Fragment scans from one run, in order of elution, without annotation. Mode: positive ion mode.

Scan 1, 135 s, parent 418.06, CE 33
209.10 <100>, 210.16 <64>, 191.19 <29>, 192.10 <27>, 207.98 <15>, 193.12 <11>

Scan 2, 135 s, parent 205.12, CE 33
188.13 <100>, 187.14 <7>

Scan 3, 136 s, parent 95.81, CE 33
94.95 <100>, 95.93 <100>

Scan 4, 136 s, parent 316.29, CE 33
101.95 <100>, 123.01 <28>, 184.04 <8>, 128.05 <4>

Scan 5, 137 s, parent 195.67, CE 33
163.89 <100>, 163.13 <25>, 177.15 <6>, 178.12 <6>, 181.68 <5>

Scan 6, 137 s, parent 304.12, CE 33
287.02 <100>, 286.40 <40>, 199.05 <25>

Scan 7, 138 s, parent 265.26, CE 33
248.24 <100>, 176.94 <51>, 206.20 <20>, 113.98 <12>, 249.19 <9>, 152.06 <7>, 115.10 <7>

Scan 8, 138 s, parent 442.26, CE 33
334.86 <100>, 392.10 <58>, 335.46 <40>, 216.14 <29>, 291.41 <14>, 284.69 <11>, 234.43 <7>, 162.98 <6>, 184.23 <5>

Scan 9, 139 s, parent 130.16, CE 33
130.07 <100>, 73.83 <3>

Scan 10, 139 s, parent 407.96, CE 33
130.08 <100>

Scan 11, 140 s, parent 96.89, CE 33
96.85 <100>, 95.83 <49>

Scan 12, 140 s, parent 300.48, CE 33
193.08 <100>, 193.82 <15>, 216.12 <8>, 234.29 <7>, 101.97 <4>, 123.03 <4>

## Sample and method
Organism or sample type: Nicotiana tabacum
Strain: White Burley
Material: leaf
Method: LC-MS positive ion mode, Thermo LTQ
Data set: M-CMV infected Nicotiana tabacum
Accession: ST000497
